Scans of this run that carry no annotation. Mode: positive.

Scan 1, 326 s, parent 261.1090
261.108 999
185.152 126
209.152 98
122.103 54
153.092 54
217.037 54
242.152 54
259.125 54
105.067 51
125.095 51

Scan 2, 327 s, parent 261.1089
261.108 999
259.279 211
225.183 138
258.273 93
185.148 86
201.122 86
171.101 81
121.097 63
129.065 63
197.189 63

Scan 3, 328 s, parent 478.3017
243.158 999
273.167 746
443.263 424
401.212 361
201.111 295
111.040 272
177.089 183
101.061 179
129.053 171
377.201 171

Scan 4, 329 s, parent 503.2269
503.222 999
129.052 111
365.168 111
501.276 91
101.063 83
329.195 70
193.131 65
450.115 65
107.047 63
203.983 63

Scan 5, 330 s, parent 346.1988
201.111 999
228.133 453
111.044 340
273.168 326
237.140 324
128.082 170
129.054 167
101.059 78
274.174 71
183.099 67

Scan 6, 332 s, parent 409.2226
191.105 999
177.089 482
119.048 234
273.168 191
201.112 163
105.033 145
192.110 131
391.207 83
377.198 71
287.185 55

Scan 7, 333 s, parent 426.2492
191.106 999
119.047 434
177.090 359
273.168 237
192.108 148
391.210 135
424.203 85
111.044 81
178.092 75
409.222 75

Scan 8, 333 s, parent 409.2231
191.105 999
177.089 703
119.048 257
273.167 207
105.033 189
391.209 127
192.109 115
287.181 78
251.047 72
120.053 62

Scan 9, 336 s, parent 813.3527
813.348 999
183.116 120
453.227 112
417.190 105
129.067 99
573.256 92
619.235 92
633.295 90
265.191 88
143.084 81

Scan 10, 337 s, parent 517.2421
517.240 999
163.073 174
321.109 68
105.030 44
261.109 39
221.119 38
117.091 37
515.293 35
515.376 33
347.185 26

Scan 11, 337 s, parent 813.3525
813.349 999
181.098 232
155.084 169
311.197 156
105.067 146
574.277 137
811.327 127
159.111 121
195.117 121
453.229 121

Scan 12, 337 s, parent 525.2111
525.208 999
377.197 69
177.085 55
333.207 52
261.111 51
105.032 46
489.358 46
507.326 46
509.492 46
133.098 45

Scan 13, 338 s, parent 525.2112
525.208 999
377.194 153
177.090 103
105.032 76
273.165 59
523.293 51
490.358 49
185.050 40
199.168 39
305.144 39

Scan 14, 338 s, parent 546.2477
377.195 999
378.200 307
273.168 257
129.090 255
177.092 233
529.220 211
401.218 189
329.197 170
183.100 132
335.121 130

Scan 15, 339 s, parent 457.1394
457.137 999
177.089 280
105.034 272
106.036 53
178.093 48
149.058 43
455.191 39
290.718 36
296.259 36
257.112 34

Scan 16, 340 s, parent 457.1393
457.137 999
177.090 458
105.032 225
178.093 177
105.068 58
455.265 55
421.293 52
123.040 47
253.215 46
175.019 43

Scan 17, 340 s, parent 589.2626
589.260 999
149.060 126
410.322 82
261.107 46
337.099 40
138.093 35
573.363 34
105.032 33
429.354 33
572.370 33

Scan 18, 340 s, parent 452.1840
177.090 999
105.034 217
315.157 119
178.092 116
123.043 113
435.309 104
106.037 93
449.262 87
115.976 81
145.120 78

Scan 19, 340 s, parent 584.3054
149.059 999
401.216 458
349.161 455
584.311 287
273.165 167
446.254 148
549.276 145
105.032 128
568.283 128
274.169 126

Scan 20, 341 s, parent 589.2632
589.261 999
410.322 107
149.058 64
587.279 59
572.379 46
351.121 35
587.355 32
587.388 32
352.132 28
402.217 27

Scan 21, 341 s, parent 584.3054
149.058 999
273.167 368
402.222 350
349.162 325
373.185 306
401.212 287
311.178 281
569.332 275
111.043 237
105.035 231

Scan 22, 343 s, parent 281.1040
281.102 999
105.032 164
226.085 148
275.077 108
177.089 101
257.067 82
185.012 77
153.031 72
229.089 60
203.023 49

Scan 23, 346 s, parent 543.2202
543.219 999
177.091 114
541.294 50
377.196 33
201.112 32
498.493 30
105.032 27
202.110 21
507.495 21
117.071 20

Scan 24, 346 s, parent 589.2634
589.262 999
587.283 213
586.310 109
571.336 99
125.092 95
295.189 87
283.151 80
378.196 70
399.237 68
273.167 65

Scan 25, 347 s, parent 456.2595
177.090 999
363.180 368
117.089 182
262.125 140
178.094 133
317.201 130
105.033 126
413.184 126
453.321 119
315.093 105

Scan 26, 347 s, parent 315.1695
149.058 999
105.033 534
315.167 378
177.089 324
313.164 172
175.011 164
106.036 89
201.091 83
150.062 79
279.228 73

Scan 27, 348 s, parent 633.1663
307.093 999
349.059 545
308.096 253
350.061 135
163.072 56
327.082 41
293.185 38
309.101 31
367.071 27
105.033 27

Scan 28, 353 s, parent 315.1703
315.168 999
149.058 867
105.032 463
175.012 278
177.089 145
150.061 132
313.236 83
279.230 74
141.126 72
145.092 54

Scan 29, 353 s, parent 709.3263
417.143 999
365.134 362
418.146 312
366.139 79
503.333 55
415.230 54
133.062 52
131.083 49
415.259 48
396.165 44

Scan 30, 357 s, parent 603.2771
603.277 999
293.185 337
315.168 317
153.031 194
365.133 164
587.312 81
261.108 80
294.188 54
105.033 45
111.042 44

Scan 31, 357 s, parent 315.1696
315.167 999
149.059 265
175.011 129
105.033 86
150.062 33
177.090 29
313.162 25
193.029 22
105.069 21
295.222 20

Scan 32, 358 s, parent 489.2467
489.245 999
473.274 202
474.277 42
153.028 33
401.213 30
201.111 24
273.176 24
299.221 24
105.033 21
293.198 21

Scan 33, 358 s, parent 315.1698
315.168 999
149.059 418
105.032 150
175.014 91
177.088 63
150.061 60
313.171 31
178.093 30
313.232 29
106.035 21

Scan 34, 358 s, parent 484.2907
177.091 999
273.168 443
274.169 250
105.032 235
449.253 210
467.258 205
111.044 157
377.198 157
267.157 139
227.125 134

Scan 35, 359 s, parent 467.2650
177.090 999
273.169 482
449.250 320
105.032 299
178.092 209
201.111 166
183.101 158
202.113 154
272.973 137
205.129 132

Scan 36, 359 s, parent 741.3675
741.365 999
739.496 95
738.492 69
739.417 63
738.396 59
429.183 58
471.227 55
502.283 55
111.040 53
227.129 53

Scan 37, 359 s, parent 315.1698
315.167 999
149.058 503
105.033 240
175.012 158
177.091 124
150.061 71
313.159 59
179.174 36
295.152 36
227.056 32

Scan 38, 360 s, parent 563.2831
563.280 999
561.340 246
233.190 170
365.135 132
545.339 132
279.230 125
151.109 117
555.848 117
149.057 106
557.349 98

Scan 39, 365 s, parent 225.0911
225.090 999
105.032 795
147.041 207
106.036 105
141.068 57
123.116 55
165.028 53
142.071 44
209.150 44
111.110 42

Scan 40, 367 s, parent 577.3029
577.301 999
177.090 931
105.032 284
178.093 177
111.044 85
377.197 82
255.157 72
123.042 52
201.113 39
317.129 39

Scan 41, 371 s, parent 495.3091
273.168 999
274.171 180
201.111 152
477.295 148
265.087 115
111.043 105
247.071 94
337.134 77
137.035 70
493.219 51

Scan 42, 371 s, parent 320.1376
320.135 999
177.090 421
318.208 303
275.080 128
263.221 123
318.171 123
204.043 118
208.044 118
318.144 118
286.113 114

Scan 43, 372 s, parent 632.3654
615.336 999
632.361 980
337.104 411
616.343 393
617.337 275
201.111 260
111.042 220
338.104 179
366.140 158
415.235 139

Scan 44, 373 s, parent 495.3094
273.168 999
274.171 195
477.294 181
337.137 123
201.108 114
265.082 114
111.042 95
137.034 77
101.057 75
155.043 69

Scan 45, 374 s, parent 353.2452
213.086 999
131.106 988
353.241 343
151.099 147
123.019 143
297.078 136
256.061 121
276.093 117
157.068 106
316.234 102

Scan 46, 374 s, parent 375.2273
375.224 999
235.069 209
297.242 34
119.045 28
237.071 28
171.097 24
177.085 22
133.087 20
245.121 20
153.087 19

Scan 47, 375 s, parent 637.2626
637.257 999
337.104 291
367.247 267
338.103 154
177.107 150
635.409 127
337.199 120
149.021 117
365.139 110
634.374 104

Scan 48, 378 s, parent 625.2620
625.261 999
623.303 125
177.091 48
105.032 46
484.760 46
449.246 42
609.412 38
622.413 36
401.217 33
406.242 33

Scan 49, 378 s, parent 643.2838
365.135 999
367.243 278
366.139 230
368.251 62
367.138 35

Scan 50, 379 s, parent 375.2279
375.226 999
177.089 210
235.071 168
105.033 65
355.283 49
171.099 35
178.092 28
245.128 25
255.159 22
149.057 20

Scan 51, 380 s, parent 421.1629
421.161 999
341.265 187
342.267 128
177.093 74
239.147 51
178.097 50
402.227 45
155.147 40
418.181 35
401.224 34

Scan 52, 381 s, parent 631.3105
631.309 999
337.104 113
338.109 30
191.104 30
413.192 23
203.109 21
119.049 21
289.144 18
617.422 18
111.042 17

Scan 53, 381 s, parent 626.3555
191.105 999
119.049 498
401.219 481
609.326 477
391.211 384
623.303 360
177.089 356
415.232 324
402.218 283
591.318 283

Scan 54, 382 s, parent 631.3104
631.309 999
337.104 301
335.121 270
321.107 197
319.224 194
611.411 138
629.278 135
267.093 114
111.041 100
175.100 97

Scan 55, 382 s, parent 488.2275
149.059 999
177.090 678
105.033 325
349.162 183
178.094 144
488.232 121
350.168 62
150.060 58
351.167 50
123.043 40

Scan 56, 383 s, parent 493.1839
493.182 999
177.090 165
149.059 143
105.031 121
241.212 118
381.148 118
133.085 102
273.170 99
491.323 99
491.202 96

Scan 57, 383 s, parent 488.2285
488.231 999
149.058 724
177.090 433
105.031 227
349.167 119
485.348 105
486.345 100
317.122 86
150.065 78
345.291 75

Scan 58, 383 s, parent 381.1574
381.156 999
379.150 354
105.033 167
275.078 109
177.089 80
257.068 77
329.125 51
201.110 43
185.010 42
123.044 38

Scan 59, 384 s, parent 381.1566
381.154 999
379.150 478
257.070 181
275.078 101
105.030 88
201.110 80
363.304 75
111.043 67
379.204 64
379.253 53

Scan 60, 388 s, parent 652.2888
337.103 999
177.089 917
377.195 451
105.033 278
178.092 258
338.110 145
378.196 136
649.426 119
97.066 97
313.177 97

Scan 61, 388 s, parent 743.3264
743.325 999
741.393 115
177.088 109
367.138 88
105.030 57
421.186 45
621.293 45
201.109 40
178.102 39
399.197 39

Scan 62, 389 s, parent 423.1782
423.177 999
177.090 195
105.032 64
420.281 57
155.069 42
371.207 41
301.136 40
213.084 36
201.114 35
141.054 33

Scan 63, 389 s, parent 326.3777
326.376 999
285.274 61
177.091 59
183.100 54
283.258 49
129.054 44
119.084 39
265.254 39
149.045 37
162.963 37

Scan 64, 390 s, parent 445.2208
445.217 999
443.334 202
443.270 68
178.090 50
278.015 43
314.201 41
340.278 40
309.074 38
145.060 37
245.137 37

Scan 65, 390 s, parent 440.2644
177.090 999
178.090 178
105.031 172
349.166 161
421.348 128
239.148 118
229.140 114
123.043 108
315.175 104
423.317 101

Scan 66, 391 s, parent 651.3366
651.335 999
337.103 111
649.444 38
338.106 30
648.392 26
648.933 24
221.136 24
339.108 20
339.190 19
437.213 19

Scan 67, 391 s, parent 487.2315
487.227 999
177.092 73
133.084 46
485.341 40
221.141 34
485.221 34
188.098 31
384.233 30
166.086 29
395.230 28

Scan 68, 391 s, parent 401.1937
401.192 999
399.306 102
105.031 37
177.092 31
399.080 24
178.094 14
201.108 13
148.983 12
163.077 12
381.152 12

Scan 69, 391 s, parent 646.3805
629.353 999
646.376 670
630.357 391
111.043 250
129.054 170
101.058 148
631.358 125
215.128 96
365.137 72
638.421 62

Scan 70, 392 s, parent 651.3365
651.333 999
337.104 272
649.434 111
648.932 84
338.107 46
631.358 32
640.935 27
365.138 26
101.059 23
197.010 23

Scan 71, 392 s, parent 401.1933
401.192 999
399.306 352
177.088 63
399.148 41
320.676 27
105.032 26
261.029 26
169.011 25
309.077 25
281.124 23

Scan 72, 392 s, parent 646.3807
629.353 999
646.373 999
337.107 247
365.139 244
637.950 244
630.350 230
638.441 230
111.043 205
129.051 191
215.130 187

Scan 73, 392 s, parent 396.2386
177.089 999
105.032 284
377.326 249
178.092 187
185.115 163
195.122 154
378.325 130
106.036 116
257.174 97
129.053 95

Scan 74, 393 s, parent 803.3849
803.382 999
105.032 169
441.210 119
681.354 117
111.043 114
577.301 88
163.074 84
164.077 71
201.109 68
682.354 62

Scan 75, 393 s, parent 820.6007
820.596 999
803.567 195
353.219 76
817.399 76
317.197 61
804.570 61
817.592 60
249.144 58
441.274 56
635.382 56

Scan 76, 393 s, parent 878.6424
878.640 999
861.619 125
177.107 64
279.117 60
559.327 57
862.616 51
159.116 42
189.050 42
318.182 42
396.487 42

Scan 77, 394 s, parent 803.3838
803.383 999
177.088 88
577.299 69
427.188 50
578.290 45
545.236 43
546.236 42
105.031 39
111.042 39
585.264 37

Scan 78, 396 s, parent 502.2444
163.074 999
105.033 330
177.091 317
363.177 136
164.077 99
364.182 77
178.093 37
106.036 32
123.043 32
499.223 27

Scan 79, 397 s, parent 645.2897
645.287 999
627.468 115
637.941 78
628.464 75
365.136 72
177.097 56
177.107 52
117.090 50
243.148 45
379.200 44

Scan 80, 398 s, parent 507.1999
507.198 999
105.033 311
133.085 268
177.112 231
327.201 134
163.074 132
221.135 120
199.126 105
406.240 101
144.073 99

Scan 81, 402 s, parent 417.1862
417.184 999
275.078 126
105.032 119
177.089 104
257.068 81
385.116 41
258.068 35
111.045 32
273.171 30
239.057 24

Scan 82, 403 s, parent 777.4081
777.404 999
177.090 398
377.195 340
105.032 189
111.042 125
201.113 47
255.157 47
129.053 43
378.198 38
379.200 34

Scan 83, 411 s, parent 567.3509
567.348 999
553.429 537
371.226 413
554.432 105
133.084 98
177.114 79
221.135 71
372.230 59
315.289 42
271.260 33

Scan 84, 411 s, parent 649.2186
649.216 999
337.100 444
466.383 378
105.032 270
467.387 225
399.171 208
177.091 180
484.399 142
169.104 132
138.090 125

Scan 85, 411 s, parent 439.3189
239.148 999
421.349 715
227.102 560
133.084 283
367.257 272
422.355 235
240.152 202
163.132 145
209.092 111
439.318 100

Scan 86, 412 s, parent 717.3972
717.394 999
513.265 138
495.253 119
201.109 65
111.043 33
474.277 33
496.261 31
514.265 31
129.053 31
273.167 29

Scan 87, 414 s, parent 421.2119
421.210 999
239.148 236
387.256 99
281.055 96
105.032 90
177.089 68
133.085 63
177.113 53
388.251 34
419.280 34

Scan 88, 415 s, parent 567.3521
567.348 999
177.090 168
243.157 155
553.429 91
105.032 78
377.193 70
378.193 43
371.227 42
443.260 41
111.043 35

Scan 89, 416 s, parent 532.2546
177.089 999
193.083 381
377.192 316
105.032 271
121.028 260
178.092 189
393.189 151
321.134 134
515.225 60
123.043 59

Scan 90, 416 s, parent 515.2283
177.090 999
377.195 163
105.032 160
178.093 153
121.026 87
123.042 74
393.190 61
106.036 58
378.196 48
193.086 36

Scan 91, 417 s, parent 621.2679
621.265 999
619.438 225
163.074 111
105.032 102
221.112 52
369.125 38
379.207 38
618.294 33
177.088 33
111.044 32

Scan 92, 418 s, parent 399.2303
177.090 999
105.033 299
178.093 140
123.043 42
106.035 35
201.110 25
396.278 21

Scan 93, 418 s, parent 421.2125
421.210 999
105.033 108
281.053 94
177.089 87
401.214 23
178.094 20
123.042 15
402.225 13
373.235 13
239.143 12

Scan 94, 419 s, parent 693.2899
693.287 999
149.058 214
105.034 85
177.088 59
150.062 49
641.442 33
350.161 25
184.070 24
473.277 22
691.306 22

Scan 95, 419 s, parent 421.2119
421.210 999
177.088 101
105.033 75
281.054 61
123.041 35
178.090 24
239.152 16
240.148 15
401.215 14
282.053 13

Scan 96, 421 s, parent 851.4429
851.440 999
377.195 510
177.090 189
378.198 118
835.357 92
105.033 80
849.551 67
848.504 55
111.044 38
847.477 37

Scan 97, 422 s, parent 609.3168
163.073 999
609.316 886
105.033 407
221.115 210
164.079 177
377.193 163
177.090 154
428.180 131
531.388 124
273.167 120

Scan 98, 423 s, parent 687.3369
687.334 999
177.090 181
377.194 111
105.031 100
685.313 98
684.395 91
549.263 76
685.399 67
345.222 54
378.200 42

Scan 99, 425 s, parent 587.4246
587.421 999
571.302 288
579.418 244
578.911 186
377.191 182
581.386 173
133.085 140
105.032 124
572.305 117
201.106 104

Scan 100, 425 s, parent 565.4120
565.410 999
556.898 217
557.402 136
327.252 134
545.371 108
546.374 105
562.399 92
328.255 90
129.055 79
201.113 77

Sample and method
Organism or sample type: Homo sapiens
Instrument: maXis
Study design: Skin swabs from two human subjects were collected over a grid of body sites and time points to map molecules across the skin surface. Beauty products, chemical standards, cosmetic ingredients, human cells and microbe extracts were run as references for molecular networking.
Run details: material: skin swab
Study: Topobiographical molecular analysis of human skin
